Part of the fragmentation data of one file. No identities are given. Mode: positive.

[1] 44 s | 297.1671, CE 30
57.070: 1.45
95.086: 1.30
100.065: 1.52
109.044: 1.19
168.937: 1.71
170.931: 1.36
245.153: 2.05
280.235: 2.60
297.167: 100.00

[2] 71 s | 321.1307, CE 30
80.281: 1.09
303.491: 1.56
321.131: 100.00

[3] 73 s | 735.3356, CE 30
321.131: 3.55
437.193: 100.00

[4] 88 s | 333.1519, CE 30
83.937: 1.77
89.060: 1.78
93.905: 1.53
171.099: 2.04
200.104: 1.63
220.136: 2.04
275.069: 1.71
333.151: 100.00

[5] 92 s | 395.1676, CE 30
50.899: 1.00
137.064: 1.06
180.175: 1.14
197.201: 3.80
214.243: 0.96
261.095: 1.30
366.237: 1.13
375.653: 1.08
377.352: 2.54
395.167: 100.00

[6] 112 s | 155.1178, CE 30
97.076: 0.58
124.099: 0.69
155.118: 100.00

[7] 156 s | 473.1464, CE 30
58.024: 1.04
205.024: 1.77
209.200: 1.37
242.835: 1.01
266.979: 2.17
276.841: 0.95
373.153: 1.17
409.174: 11.43
409.227: 1.15
417.083: 6.19
473.146: 100.00

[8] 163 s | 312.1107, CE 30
136.062: 100.00
312.111: 27.71

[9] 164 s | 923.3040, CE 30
409.174: 32.35
473.146: 100.00

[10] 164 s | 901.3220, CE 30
83.050: 5.70
117.010: 5.63
165.031: 5.36
175.015: 8.69
275.067: 3.69
331.130: 30.03
377.091: 7.59
387.193: 10.70
395.102: 15.81
433.154: 8.60
451.164: 100.00

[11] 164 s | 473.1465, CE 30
409.174: 55.18
473.146: 100.00

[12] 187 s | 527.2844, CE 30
89.060: 1.77
151.061: 2.53
209.202: 2.12
357.178: 12.65
442.231: 53.61
527.284: 100.00

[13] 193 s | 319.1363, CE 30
79.782: 1.05
319.136: 100.00

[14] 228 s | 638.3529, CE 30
70.927: 3.47
134.058: 2.11
151.060: 5.13
183.051: 1.36
209.201: 1.35
310.310: 1.64
468.247: 9.64
553.300: 37.21
638.352: 100.00

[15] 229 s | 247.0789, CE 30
60.947: 0.79
82.899: 0.75
97.985: 0.88
100.076: 1.27
117.922: 0.94
129.091: 1.32
247.079: 100.00

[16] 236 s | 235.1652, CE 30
118.087: 100.00

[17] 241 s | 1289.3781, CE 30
118.086: 60.55
235.165: 100.00
236.169: 4.93
352.244: 39.89
469.323: 28.78
586.403: 18.35
703.482: 14.15
820.560: 7.71
937.639: 6.30
1054.719: 3.86

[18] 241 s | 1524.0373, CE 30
118.086: 56.05
235.165: 100.00
236.169: 9.87
352.244: 39.11
353.247: 5.98
469.323: 31.74
470.326: 6.88
586.403: 17.31
587.406: 5.05
703.482: 10.35
704.485: 3.92
820.561: 5.48
937.640: 6.16
938.643: 3.51
996.681: 3.37
1054.718: 7.57
1055.220: 3.86
1055.722: 4.32
1171.797: 3.90

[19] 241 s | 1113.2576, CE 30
235.165: 100.00
352.244: 45.21
469.323: 33.89
586.403: 20.73
703.482: 17.49
820.560: 10.92
937.639: 7.04

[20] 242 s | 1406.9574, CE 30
118.086: 64.75
119.090: 3.19
235.165: 100.00
236.169: 10.30
352.244: 36.52
353.247: 6.40
469.323: 27.10
470.326: 6.44
586.402: 13.71
587.406: 4.43
703.482: 7.56
704.485: 3.30
820.560: 5.08
937.639: 4.79
1054.719: 3.49

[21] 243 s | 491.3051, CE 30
71.082: 4.16
130.031: 4.59
140.068: 100.00
140.863: 5.04
257.147: 97.17
293.824: 4.53
363.028: 4.36
474.998: 4.68

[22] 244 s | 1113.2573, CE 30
235.165: 100.00
352.244: 40.45
469.323: 30.35
586.402: 19.80
703.481: 16.70
820.560: 11.26
937.639: 6.19

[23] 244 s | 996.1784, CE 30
235.165: 100.00
352.244: 40.60
469.323: 28.44
586.403: 19.19
703.481: 12.67
820.560: 5.40

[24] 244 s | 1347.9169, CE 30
235.165: 100.00
236.169: 3.97
352.244: 40.89
469.323: 39.70
470.326: 4.09
586.403: 21.42
703.482: 12.74
820.561: 10.14
937.640: 10.75
1054.719: 9.17
1171.798: 5.81

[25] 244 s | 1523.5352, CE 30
118.086: 49.78
235.165: 100.00
236.169: 4.23
352.244: 44.92
469.323: 38.55
470.327: 3.50
586.402: 22.05
703.482: 14.98
820.560: 9.67
937.639: 9.40
996.180: 3.03
1054.718: 10.41
1171.798: 5.49

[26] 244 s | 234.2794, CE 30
118.087: 100.00

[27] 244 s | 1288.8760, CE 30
118.086: 64.11
235.165: 100.00
352.244: 34.74
469.323: 24.39
586.403: 17.98
703.482: 13.77
820.560: 7.00
937.640: 5.93
1054.719: 3.26

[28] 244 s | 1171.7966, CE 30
235.165: 100.00
352.244: 43.12
469.323: 33.23
586.402: 28.64
703.481: 17.33
820.560: 9.59
937.639: 6.99
1054.719: 3.68

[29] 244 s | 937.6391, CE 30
235.165: 100.00
352.244: 31.03
469.323: 46.95
586.403: 16.28
703.482: 3.26

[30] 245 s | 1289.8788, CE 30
118.086: 63.96
119.090: 3.55
235.165: 100.00
236.169: 11.07
352.244: 37.62
353.247: 7.09
469.323: 26.73
470.326: 6.96
586.403: 14.14
587.406: 5.38
703.482: 10.08
704.485: 4.78
820.561: 5.97
821.563: 3.33
937.640: 4.20
